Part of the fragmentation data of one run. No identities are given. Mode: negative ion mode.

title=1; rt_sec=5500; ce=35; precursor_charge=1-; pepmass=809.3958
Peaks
(257.0624,294)
(291.1431,230)
(308.2061,229)
(309.2325,999)
(317.1866,253)
(373.3818,102)
(387.4438,164)
(436.4323,192)
(478.3951,195)
(546.3228,100)
(551.4223,206)
(555.3480,267)
(557.5103,218)
(572.7207,143)
(575.6859,135)
(589.4389,136)
(601.6581,140)
(609.4003,127)
(619.3754,278)
(627.5312,165)
(666.3149,184)
(681.2086,308)
(687.5269,273)
(713.6080,107)
(731.3410,312)
(737.2154,131)
(747.5942,188)
(757.5718,202)
(762.4263,426)
(763.4731,234)
(764.9220,146)
(765.5870,755)
(773.4444,363)
(790.9088,712)
(791.5496,849)
(799.4841,98)

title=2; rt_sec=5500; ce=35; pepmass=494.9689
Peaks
(255.2809,62)
(431.0407,999)

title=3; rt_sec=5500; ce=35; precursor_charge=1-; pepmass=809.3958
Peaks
(257.1339,372)
(296.9625,143)
(307.7830,129)
(310.2119,135)
(416.9332,62)
(423.5095,91)
(432.3247,59)
(471.3929,97)
(477.5083,76)
(480.3254,78)
(483.3419,113)
(500.7366,57)
(506.2592,62)
(551.0501,98)
(554.4121,57)
(569.7485,81)
(572.2549,135)
(603.1761,94)
(613.2197,146)
(619.4133,111)
(645.2877,202)
(653.9184,187)
(696.4711,59)
(714.5207,123)
(731.4774,214)
(732.4438,119)
(733.3702,217)
(734.7930,98)
(764.6869,135)
(767.3572,999)
(768.3084,80)
(773.5062,153)
(775.0808,68)
(789.9586,115)
(792.5909,834)
(793.6439,70)

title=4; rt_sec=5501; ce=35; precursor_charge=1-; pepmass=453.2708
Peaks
(407.3628,999)
(435.0516,73)

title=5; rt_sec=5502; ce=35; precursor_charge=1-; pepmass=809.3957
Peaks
(257.1451,95)
(274.2171,63)
(275.1798,84)
(291.1678,170)
(308.1526,124)
(309.2518,999)
(437.3359,69)
(459.2558,70)
(463.2856,76)
(468.2634,89)
(495.7313,65)
(499.4432,104)
(513.4741,87)
(517.3437,217)
(551.3412,421)
(565.3705,96)
(575.6608,67)
(611.5108,101)
(625.5687,73)
(642.8691,66)
(643.5939,96)
(645.8619,63)
(663.5643,180)
(676.1439,95)
(677.6846,102)
(713.7731,137)
(731.4053,401)
(747.3015,161)
(757.4348,99)
(762.7810,271)
(763.4722,88)
(765.1245,284)
(765.7690,132)
(773.1392,94)
(775.8636,69)
(791.2763,976)

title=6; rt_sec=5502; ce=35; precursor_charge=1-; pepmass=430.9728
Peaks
(168.9592,729)
(218.9767,22)
(231.0840,137)
(281.0400,999)
(282.1780,52)
(412.6696,22)
(413.3926,75)

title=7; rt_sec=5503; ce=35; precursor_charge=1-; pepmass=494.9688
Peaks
(255.2745,47)
(431.0107,999)

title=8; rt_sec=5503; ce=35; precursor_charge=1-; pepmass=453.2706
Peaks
(407.4161,999)
(435.1306,53)

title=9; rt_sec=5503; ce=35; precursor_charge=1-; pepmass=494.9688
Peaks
(431.0791,999)
(432.0531,854)
(451.3847,26)
(477.4347,53)

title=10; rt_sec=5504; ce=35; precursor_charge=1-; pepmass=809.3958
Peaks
(257.1042,270)
(274.1318,119)
(309.2173,930)
(379.4450,106)
(469.4683,141)
(487.4904,116)
(490.2006,83)
(505.4786,142)
(511.6584,103)
(517.4464,212)
(551.2787,137)
(565.4978,142)
(583.5140,117)
(601.4981,88)
(603.5152,109)
(629.4674,178)
(658.7656,138)
(661.5547,111)
(686.7372,104)
(687.6891,170)
(700.6716,96)
(713.2615,140)
(731.4476,572)
(739.4617,94)
(746.7734,127)
(747.5123,338)
(757.5494,154)
(762.5369,432)
(764.6760,319)
(765.5603,999)
(773.0114,284)
(774.0558,151)
(775.3553,484)
(790.9597,799)
(791.6426,871)
(792.8718,99)

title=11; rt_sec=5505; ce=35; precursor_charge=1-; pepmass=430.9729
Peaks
(168.9745,796)
(231.0524,108)
(281.0966,999)
(384.1363,31)
(385.0032,22)
(387.2357,38)
(412.3835,35)
(413.1753,59)
(415.4570,21)

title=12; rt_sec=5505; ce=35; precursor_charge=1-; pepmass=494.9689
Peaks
(255.3089,30)
(431.0732,999)

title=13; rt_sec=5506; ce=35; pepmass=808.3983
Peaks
(308.3061,210)
(328.4063,79)
(415.2512,206)
(432.5151,69)
(458.9918,322)
(478.4516,190)
(493.3642,130)
(495.1899,182)
(556.5577,95)
(565.4180,241)
(575.5479,121)
(579.3897,164)
(594.6982,71)
(595.3473,258)
(608.3795,122)
(625.7695,92)
(664.4549,89)
(665.4780,86)
(667.4955,86)
(695.8920,301)
(697.7148,87)
(710.3138,70)
(712.5586,70)
(730.6375,86)
(734.5145,80)
(744.5039,88)
(746.6631,92)
(747.2986,204)
(761.4883,574)
(762.2662,417)
(762.9742,71)
(764.8716,143)
(772.3705,187)
(779.8799,152)
(790.1337,999)
(790.8786,384)

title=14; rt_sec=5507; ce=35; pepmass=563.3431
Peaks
(225.1772,31)
(253.1300,37)
(269.0541,999)
(270.0947,89)
(281.2854,501)
(311.1721,47)
(431.3106,290)
(432.3022,23)
(443.4882,25)
(484.8551,39)
(517.2057,886)
(520.3911,39)
(545.1351,128)
(545.9586,27)

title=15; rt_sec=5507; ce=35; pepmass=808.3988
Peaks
(290.1815,70)
(308.2204,102)
(329.2994,67)
(417.1705,44)
(437.5201,102)
(449.4514,49)
(467.9037,83)
(512.6050,30)
(517.4138,56)
(532.3661,44)
(533.4238,35)
(551.7577,53)
(555.2120,89)
(573.2999,139)
(575.4037,62)
(608.4051,240)
(662.5193,44)
(666.6109,49)
(668.9166,163)
(669.7302,62)
(694.7521,31)
(720.3794,149)
(721.3781,138)
(744.5759,44)
(746.6555,42)
(759.2271,114)
(761.2209,526)
(762.4251,999)
(766.7281,48)
(770.5085,35)
(780.6134,55)
(784.6373,211)
(789.5660,614)
(790.5969,204)
(791.2238,37)
(792.0173,135)

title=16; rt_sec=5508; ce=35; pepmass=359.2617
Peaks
(341.3040,999)
(343.3802,22)

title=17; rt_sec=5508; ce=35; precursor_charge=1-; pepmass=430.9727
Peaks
(169.0266,999)
(169.9346,84)
(201.9664,26)
(219.1051,26)
(231.0336,125)
(231.9976,23)
(269.0515,63)
(280.9505,910)
(282.1199,233)
(283.0676,31)
(331.1180,38)
(346.3367,31)
(362.1604,21)
(367.3607,53)
(385.2592,29)
(387.2711,114)
(388.9027,23)
(399.2497,41)
(413.1485,192)
(414.2761,47)

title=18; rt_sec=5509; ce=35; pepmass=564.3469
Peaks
(175.1566,21)
(203.1323,31)
(219.8831,35)
(243.8371,25)
(253.1581,113)
(260.7944,24)
(269.1270,340)
(270.1556,245)
(271.1662,48)
(281.3354,350)
(410.4179,24)
(414.3413,25)
(432.2781,23)
(433.2936,37)
(434.2424,23)
(468.0861,31)
(472.4036,54)
(477.3867,23)
(493.2565,62)
(508.0435,49)
(518.0508,999)
(518.7795,65)
(520.3174,32)
(528.1586,125)
(545.6801,68)
(547.2237,23)

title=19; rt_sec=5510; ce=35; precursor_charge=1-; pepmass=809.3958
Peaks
(257.0211,279)
(276.2203,169)
(291.2517,335)
(292.1661,143)
(309.1785,963)
(310.0989,186)
(325.3458,243)
(419.7023,136)
(480.0042,163)
(529.9435,217)
(533.2362,153)
(559.3034,182)
(568.7388,191)
(610.4012,116)
(623.2156,150)
(624.5613,168)
(627.9944,267)
(679.6478,222)
(680.5173,173)
(681.4267,175)
(696.7740,133)
(713.4470,208)
(722.5716,228)
(732.4370,373)
(737.1802,165)
(748.8338,164)
(761.9510,121)
(763.4394,197)
(764.3991,656)
(765.7054,197)
(766.6107,587)
(773.2705,270)
(776.7372,125)
(791.5797,407)
(792.5765,999)
(794.1255,150)

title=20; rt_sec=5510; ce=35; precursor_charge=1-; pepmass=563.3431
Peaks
(253.1563,56)
(269.0931,610)
(270.2889,31)
(281.3490,463)
(400.9680,21)
(431.1634,84)
(432.1645,25)
(517.1976,999)

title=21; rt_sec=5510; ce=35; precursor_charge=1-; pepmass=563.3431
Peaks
(218.0051,30)
(253.1751,68)
(269.1000,131)
(270.2402,276)
(282.3264,407)
(374.2263,42)
(431.4561,39)
(432.3570,54)
(504.4826,21)
(507.4092,23)
(518.1433,999)
(520.2602,68)
(545.6596,36)
(546.4577,48)
(547.5378,67)
(549.3705,33)

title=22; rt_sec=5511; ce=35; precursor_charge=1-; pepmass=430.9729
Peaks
(151.0563,24)
(168.9378,999)
(170.0583,295)
(219.1579,203)
(220.9972,52)
(222.2412,21)
(231.0501,222)
(231.9713,37)
(257.2327,168)
(263.2872,32)
(269.0756,178)
(281.1208,974)
(282.1352,397)
(284.2379,33)
(306.2410,25)
(317.7283,41)
(321.3747,46)
(325.3988,35)
(339.3349,94)
(340.2932,38)
(341.0997,190)
(342.4049,30)
(358.0258,35)
(371.3240,91)
(385.4679,125)
(386.7188,149)
(389.6512,25)
(393.9813,26)
(395.1985,81)
(400.4860,41)
(403.2407,39)
(404.4934,109)
(413.1621,233)
(415.4947,53)

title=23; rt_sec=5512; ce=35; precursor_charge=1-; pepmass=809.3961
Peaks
(274.9165,135)
(286.3129,292)
(309.3333,330)
(405.3837,170)
(406.6964,134)
(456.2234,157)
(463.2986,117)
(480.3506,125)
(490.2958,145)
(512.3956,109)
(527.4858,82)
(534.4590,498)
(586.7556,184)
(636.6727,204)
(645.6848,340)
(659.0878,120)
(659.7608,124)
(670.9946,173)
(681.5137,373)
(690.3715,153)
(698.3470,92)
(722.3157,97)
(732.5462,316)
(742.2237,266)
(747.5063,85)
(751.0892,105)
(757.7457,84)
(760.4152,117)
(763.5004,321)
(765.4545,516)
(766.5394,564)
(772.3126,155)
(782.5372,208)
(791.8481,933)
(792.7039,999)
(795.8565,148)

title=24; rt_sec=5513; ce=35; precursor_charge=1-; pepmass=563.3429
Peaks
(253.2606,29)
(269.1296,89)
(270.1860,152)
(281.2228,285)
(282.3356,329)
(431.3265,46)
(432.4061,70)
(468.1596,25)
(504.5930,54)
(517.4516,253)
(518.1938,999)
(518.9280,33)
(520.3491,34)
(546.5939,45)
(548.4946,21)

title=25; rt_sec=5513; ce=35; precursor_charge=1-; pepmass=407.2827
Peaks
(343.4348,61)
(389.3377,999)

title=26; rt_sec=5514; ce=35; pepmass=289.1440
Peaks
(108.9956,65)
(136.9438,999)
(219.2054,223)
(261.1398,162)
(271.2038,176)
(273.2646,23)

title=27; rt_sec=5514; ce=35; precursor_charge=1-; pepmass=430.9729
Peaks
(149.1732,42)
(168.8845,999)
(170.0293,261)
(213.2014,42)
(219.2604,60)
(219.9854,43)
(231.0160,118)
(245.2092,28)
(264.8913,29)
(268.0100,29)
(269.1288,247)
(278.0645,65)
(281.0583,392)
(281.9553,395)
(295.3595,77)
(310.7647,57)
(317.2489,37)
(324.3835,38)
(336.3902,27)
(339.3209,226)
(341.3978,88)
(382.3721,30)
(385.1328,142)
(387.3524,184)
(395.2917,138)
(397.3766,141)
(399.4260,187)
(403.8278,82)
(413.4117,432)
(414.2805,164)
(415.1680,237)
(417.3392,55)
(428.9774,45)

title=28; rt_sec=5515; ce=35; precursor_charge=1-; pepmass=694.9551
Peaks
(631.0355,999)

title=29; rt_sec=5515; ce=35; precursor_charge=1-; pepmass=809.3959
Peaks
(238.1434,215)
(292.1002,122)
(309.1756,999)
(310.1173,186)
(391.2863,529)
(413.2632,162)
(420.6763,228)
(478.4094,325)
(479.4100,120)
(531.4777,214)
(543.6023,125)
(552.3328,129)
(553.4982,113)
(556.1005,165)
(557.5212,201)
(578.8473,114)
(584.7766,168)
(620.3952,201)
(628.3396,220)
(633.7697,204)
(639.4510,262)
(644.8388,437)
(664.8641,193)
(726.2225,256)
(732.0115,494)
(745.9964,407)
(747.7929,527)
(758.3162,126)
(763.7092,241)
(764.3515,155)
(765.5318,833)
(766.6664,148)
(775.6413,165)
(776.5422,753)
(791.4107,758)
(792.5634,213)

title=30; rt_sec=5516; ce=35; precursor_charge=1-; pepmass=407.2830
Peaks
(343.3501,62)
(389.3506,999)

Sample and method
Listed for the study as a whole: Petroselinum crispum, blank sample
MS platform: LTQ-FT (Thermo Fisher Scientific)
This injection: tissue: root; cultivar: Paramount; organism: Petroselinum crispum
Dataset: LC-MS analysis of parsley
